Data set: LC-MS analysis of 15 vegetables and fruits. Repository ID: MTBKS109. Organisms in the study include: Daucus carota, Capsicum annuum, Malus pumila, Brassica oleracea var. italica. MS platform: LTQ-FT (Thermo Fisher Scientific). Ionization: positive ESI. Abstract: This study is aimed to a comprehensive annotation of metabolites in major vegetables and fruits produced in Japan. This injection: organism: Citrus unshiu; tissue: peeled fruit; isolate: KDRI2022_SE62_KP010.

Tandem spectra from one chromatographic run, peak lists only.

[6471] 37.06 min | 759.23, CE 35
strong (>30%): 749.83 741.49 740.51 692.99 613.06 597.39 594.76 474.98 450.38 435.30
medium (5-30%): 750.76 742.82 726.07 723.08 715.16 702.69 700.42 693.97 687.15 684.50 670.56 655.49 629.52 612.27 603.14 596.47 579.09 575.32 561.06 492.93 492.29 476.93 451.09 434.10 433.23 288.76

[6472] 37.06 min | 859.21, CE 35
strong (>30%): 713.08 550.99
medium (5-30%): 841.27 839.63 836.84 829.51 828.28 817.55 815.02 814.30 783.16 768.07 765.54 759.48 753.83 725.27 723.92 717.30 696.18 660.51 656.38 638.09 611.34 575.07 568.05 541.39 532.98 507.09 479.43 465.29 415.40 412.12 389.58 345.30 336.07 303.28

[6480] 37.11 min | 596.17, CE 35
strong (>30%): 578.10
medium (5-30%): 560.10 542.25 530.15 512.04 500.05 476.24 458.16 457.18
weak (<5%): 578.78 529.35 524.29 482.24 475.25

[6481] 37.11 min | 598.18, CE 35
strong (>30%): 580.20
medium (5-30%): 579.50 562.11 554.40 544.24 532.25 526.30 514.26 502.14 478.24 460.23 459.18 458.17
weak (<5%): 578.25 560.18 542.24 531.33 530.06 523.37 513.18 512.19 499.64 484.37 482.10 477.23 475.95 466.28 436.12 435.20 418.11 356.15 350.32 331.95

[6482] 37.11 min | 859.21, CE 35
strong (>30%): 551.14
medium (5-30%): 841.84 840.51 831.34 827.08 825.38 793.04 776.66 769.57 768.15 759.69 751.81 712.96 697.36 696.34 680.74 674.47 646.89 623.30 593.36 534.43 369.04 335.89 303.10
weak (<5%): 805.46 804.16 773.36 771.72 730.93 730.30 681.34 677.36 666.32 533.47 505.14 456.37

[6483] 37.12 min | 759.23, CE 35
strong (>30%): 742.26 613.28 597.28
medium (5-30%): 750.07 741.45 738.48 721.88 719.50 718.63 716.38 714.33 707.09 706.35 699.33 696.85 695.08 685.25 675.89 631.06 629.29 627.43 622.32 614.10 606.62 598.38 596.27 595.35 580.21 575.56 568.26 528.16 500.35 488.48 452.29 440.54 395.09

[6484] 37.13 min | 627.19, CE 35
strong (>30%): 609.36 608.47 465.14 303.14
medium (5-30%): 618.05 614.81 613.99 610.64 599.46 597.06 595.40 582.49 572.06 564.99 548.00 545.48 540.08 535.42 516.34 513.31 512.30 511.21 505.45 495.39 494.13 480.97 473.21 457.50 437.47 414.45 389.95 318.19 300.36 287.09 244.39 226.06

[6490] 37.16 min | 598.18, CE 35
strong (>30%): 580.37 579.73 562.19 460.20
medium (5-30%): 581.33 578.17 554.38 544.21 532.07 526.07 514.24 513.61 502.22 478.27 477.20 459.20 458.11
weak (<5%): 588.74 561.26 559.96 530.26 512.25 483.96 482.70 476.20 466.39 464.68 461.04 452.17 438.45 436.21 434.20 411.18 367.29 350.22 290.23

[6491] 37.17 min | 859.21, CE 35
strong (>30%): 696.34 551.03
medium (5-30%): 841.40 836.02 823.60 822.44 780.33 769.08 767.84 739.69 713.15 712.06 711.17 710.51 697.20 674.56 666.11 659.21 641.32 639.53 615.13 614.42 610.79 592.63 566.54 533.10 515.44 489.38 447.27 436.84 386.98 336.19 303.17 250.06
weak (<5%): 840.66 529.31

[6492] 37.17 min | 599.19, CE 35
strong (>30%): 581.22 580.51
medium (5-30%): 578.44 563.16 555.39 554.46 533.17 515.02 512.78 503.16 479.11 467.30 466.30 461.25 459.31 452.67 436.34 367.18 350.33
weak (<5%): 590.67 582.29 579.38 552.66 545.19 521.38 477.25 460.27 450.73 437.23 435.09 419.37 368.29 355.02 339.24 333.30 289.17

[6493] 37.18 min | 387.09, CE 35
strong (>30%): 381.87 378.92 371.13 370.30 361.18 360.03 357.52 352.18 298.28 266.17 256.33 203.12 187.00 178.05 161.03
medium (5-30%): 369.50 365.68 363.70 355.17 353.37 346.36 343.20 342.01 338.03 318.22 313.33 302.30 299.19 296.76 270.35 188.90 188.12 186.15 179.20 177.08 175.87

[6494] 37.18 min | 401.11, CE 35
strong (>30%): 383.20 312.03 239.14 238.23 203.09 189.04 177.05
medium (5-30%): 391.82 385.44 382.25 373.23 372.43 355.30 354.42 350.90 340.94 336.10 331.17 319.34 314.83 310.75 298.96 298.25 293.21 289.30 284.44 283.09 267.07 243.26 242.01 220.90 217.06 212.83 199.03 185.12 171.16

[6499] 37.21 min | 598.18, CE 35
strong (>30%): 580.23
medium (5-30%): 579.44 562.28 561.57 554.40 544.04 532.20 526.30 514.06 502.21 466.38 460.25 459.24 458.24 434.23 350.20
weak (<5%): 581.23 578.04 560.28 531.33 512.15 499.36 484.35 483.38 482.40 478.27 477.58 476.27 457.42 451.99 438.29 436.26 435.63 418.15 367.30 290.13

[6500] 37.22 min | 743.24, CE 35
strong (>30%): 725.36 724.23 611.31 594.12 581.23 580.25 579.23 385.31
medium (5-30%): 734.36 731.43 691.20 687.89 661.55 646.56 628.39 625.30 622.18 612.46 609.72 608.24 596.28 578.34 571.93 563.04 550.25 544.27 538.12 531.40 527.16 515.48 513.24 476.20 458.30 457.18 421.23 395.41

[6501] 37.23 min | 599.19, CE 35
strong (>30%): 581.26 466.26
medium (5-30%): 582.36 580.29 576.86 573.32 572.64 563.25 555.33 554.46 533.03 527.33 513.35 502.35 501.29 499.45 483.36 479.17 478.15 467.20 460.19 459.17 438.34 437.21 419.24 367.24 351.36 340.39 339.46 333.29 268.11
weak (<5%): 510.35 461.30 435.17 427.06 211.48

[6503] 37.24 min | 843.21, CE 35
strong (>30%): 697.03 287.10
medium (5-30%): 681.11 535.14 449.11
weak (<5%): 825.47 814.11 794.86 765.79 734.32 680.44 653.16 595.07 433.08 397.19

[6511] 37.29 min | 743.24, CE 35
strong (>30%): 725.18 724.05 611.35 581.20 580.40 579.20 578.19 419.07 417.16 385.36
medium (5-30%): 730.90 707.41 706.35 668.66 662.44 623.06 622.13 612.48 596.91 594.42 593.62 576.98 563.24 562.59 545.16 527.10 496.81 476.24 459.21 458.22 443.13 435.00 401.19 363.26 297.13 273.09

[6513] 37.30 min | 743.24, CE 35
strong (>30%): 726.26 725.23 713.47 707.33 612.15 595.62 581.80 580.99 563.34 459.18 434.93 417.24 386.36 358.06
medium (5-30%): 722.77 721.47 699.34 691.92 669.42 630.44 629.44 611.35 606.11 582.52 577.23 569.34 547.29 545.13 537.99 528.18 499.98 400.51 385.23 381.34 319.29 314.53

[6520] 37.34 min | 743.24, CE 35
strong (>30%): 724.74 723.98 612.46 611.38 594.25 580.88 579.15 578.21 563.14 545.16 527.09 459.15 434.82 418.99 417.16 385.30
medium (5-30%): 734.07 707.28 706.67 680.79 652.79 623.12 622.39 605.32 597.18 596.53 595.44 577.33 566.45 560.36 550.25 421.16 400.99 339.05 315.17 273.09

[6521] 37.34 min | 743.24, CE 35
strong (>30%): 725.17 622.86 612.41 597.05 580.94 562.96 545.26 459.12 419.18
medium (5-30%): 734.51 726.24 720.31 707.62 691.29 688.90 670.22 625.54 611.58 605.10 595.35 582.49 581.80 579.28 577.48 509.26 460.79 443.11 434.94 418.05 417.21 399.16 386.31 385.40 368.79 315.02 273.14

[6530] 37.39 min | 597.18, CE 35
strong (>30%): 579.25 459.23
medium (5-30%): 578.21 574.56 561.17 547.93 543.09 536.39 531.06 525.48 513.26 498.30 477.02 458.15 451.09 435.00 417.17 349.28
weak (<5%): 580.39 570.97 549.42 514.76 511.40 501.36 481.11 476.27 468.47 433.06 431.08 407.44 399.08 331.40 330.08 329.33 315.21 246.70

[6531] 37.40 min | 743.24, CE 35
strong (>30%): 725.11 581.01 563.06 459.12 419.05 417.11
medium (5-30%): 727.35 726.24 706.97 699.45 693.98 689.29 671.16 622.82 612.49 605.09 603.18 597.27 587.31 579.40 578.77 545.88 545.08 527.09 477.01 442.98 436.15 435.15 401.17 386.36 383.02 359.71 339.24 316.36 315.27 273.12

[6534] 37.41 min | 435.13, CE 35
strong (>30%): 273.05
medium (5-30%): 417.22 399.08
weak (<5%): 416.60 381.16 369.18 355.15 339.21 315.18 297.10 289.09 281.14 263.06

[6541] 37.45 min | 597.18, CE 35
strong (>30%): 579.40 578.80 477.20 465.24 458.07 435.04 417.35 190.92
medium (5-30%): 581.15 578.05 561.29 551.38 540.01 535.24 525.23 523.51 513.25 500.68 482.44 481.12 478.12 476.31 475.18 459.30 450.13 440.56 405.76 390.35 364.87 335.34 295.20 286.22 269.23 257.30 226.21 192.96

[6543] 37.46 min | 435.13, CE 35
strong (>30%): 273.06
medium (5-30%): 417.19 399.16
weak (<5%): 381.14 369.23 355.14 339.28 315.18

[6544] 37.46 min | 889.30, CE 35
strong (>30%): 871.17 870.47 835.02 829.14 799.73 783.58 769.59 723.53 714.36 628.48 627.35 597.87
medium (5-30%): 858.40 853.58 852.36 843.47 835.63 782.28 781.27 767.75 760.44 758.01 757.29 755.24 751.59 725.99 685.40 676.73 652.49 587.38 576.28 556.92 544.28 511.27 456.51 443.26

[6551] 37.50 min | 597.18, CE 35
strong (>30%): 579.10
medium (5-30%): 580.70 580.06 576.83 553.13 543.29 529.57 513.34 511.31 508.46 504.77 498.29 482.36 477.69 476.88 465.14 459.28 458.48 457.26 451.02 449.31 435.26 425.32 422.29 418.35 417.12 391.37 381.29 368.87 360.07 332.26 330.61 314.98 288.99 273.29 184.28

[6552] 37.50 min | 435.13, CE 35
strong (>30%): 273.06
medium (5-30%): 417.19
weak (<5%): 399.17 381.18 369.20 355.18 339.12 331.10 315.04 263.16

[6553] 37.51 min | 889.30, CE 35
strong (>30%): 871.15 847.57 840.64 839.73 831.48 822.56 795.31 783.40 757.43 753.61 743.75 725.89 704.92 689.23 677.50 676.51 674.27 628.19 615.26 567.09 382.32 344.06
medium (5-30%): 870.44 774.57 761.62 715.65 703.35 667.59 656.03 627.30 626.04 545.24 448.75 380.99 322.96 311.92

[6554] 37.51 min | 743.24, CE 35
strong (>30%): 727.66 726.83 707.78 657.37 655.47 431.33 237.12
medium (5-30%): 737.34 735.44 719.67 711.49 685.33 648.40 645.01 636.15 629.43 599.53 598.41 590.88 582.11 581.15 580.23 563.06 511.77 509.29 499.23 493.35 476.25 444.94 430.35 421.23 418.07 417.16 358.66 320.21 278.11

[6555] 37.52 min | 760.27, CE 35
strong (>30%): 742.38 580.88 434.17
medium (5-30%): 749.53 748.79 743.42 739.94 725.58 679.09 666.90 659.77 656.65 653.99 640.56 615.19 614.26 599.09 597.33 596.51 590.54 582.05 579.05 563.36 559.89 548.41 547.10 542.00 527.59 467.50 452.56 435.00 419.21 401.17 286.90 237.98 226.65

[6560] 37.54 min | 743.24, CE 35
strong (>30%): 727.35 726.33 717.46 710.91 708.27 707.63 687.53 683.94 627.42 621.90 605.14 598.26 582.00 581.02 562.89 430.97 407.40
medium (5-30%): 686.44 664.11 655.49 638.91 625.01 622.61 619.23 603.17 595.35 545.59 528.43 525.39 468.50 435.08 384.35 352.36 260.03 251.96 227.10

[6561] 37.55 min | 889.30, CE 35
strong (>30%): 871.37 847.77 822.82 659.67 628.42 627.45 443.18 335.33
medium (5-30%): 868.34 866.95 844.78 844.06 834.20 831.73 804.07 798.25 797.42 770.48 757.87 756.39 728.43 707.09 676.62 673.49 646.15 629.32 600.38 567.48 563.56 546.98 455.22 444.31 420.27 382.51 343.17 309.88

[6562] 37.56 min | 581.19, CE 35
strong (>30%): 565.35 564.34 529.16 506.00 437.10 436.22 421.08 420.19 419.07 418.35 403.10 275.16 274.15 273.15
medium (5-30%): 574.87 555.56 547.22 538.95 538.21 511.46 499.00 484.88 459.40 435.06 425.43 415.41 407.41 406.38 402.05 401.30 384.26 315.07 297.97 286.17 268.13 244.09

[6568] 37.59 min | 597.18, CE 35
strong (>30%): 580.26 579.52 451.58 350.34
medium (5-30%): 589.20 578.20 562.50 560.21 558.44 554.43 553.54 545.82 540.39 536.53 532.39 526.28 524.36 514.27 512.38 502.11 489.44 482.38 481.20 476.56 475.29 450.16 436.01 392.34 369.52 367.13 335.22 290.23 285.62 275.28 274.13 271.04

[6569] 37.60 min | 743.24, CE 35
strong (>30%): 727.35 726.24 627.57 623.24 599.33 598.17 582.20 581.21 564.58 231.10
medium (5-30%): 733.13 716.37 708.69 701.13 676.50 670.53 660.15 648.72 621.98 616.82 607.03 596.04 585.25 583.33 580.49 557.89 550.27 534.53 528.14 515.47 482.49 466.53 463.14 458.34 441.44 438.18

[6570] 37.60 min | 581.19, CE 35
strong (>30%): 565.25 564.37 547.16 505.74 437.16 421.13 420.04 419.14 418.16 403.22 400.96 275.10 274.16 273.10 267.10
medium (5-30%): 552.86 548.70 545.94 511.80 463.15 461.18 459.41 443.26 436.02 434.99 416.95 406.17 385.16 384.20 382.11 316.87 315.95 315.10 268.07 244.19 193.18

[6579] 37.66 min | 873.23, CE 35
strong (>30%): 726.96 479.17 317.10
medium (5-30%): 710.91 565.13
weak (<5%): 858.97 855.21 854.33 848.68 847.84 836.67 827.82 789.54 767.43 727.61 625.00 547.33 463.25 359.18 302.06

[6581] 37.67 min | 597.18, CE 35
strong (>30%): 588.92 586.62 580.40 579.47 576.68 561.94 554.52 542.12 452.12 436.22 434.03 350.29
medium (5-30%): 574.52 562.72 544.01 537.95 533.38 531.15 525.79 512.43 507.61 499.77 483.04 477.13 476.27 471.92 466.26 465.37 450.89 435.10 417.15 369.31 290.18 289.10 286.12 245.06

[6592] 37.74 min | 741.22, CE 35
strong (>30%): 596.17 595.37
medium (5-30%): 597.16 434.13
weak (<5%): 580.26 579.59 433.14
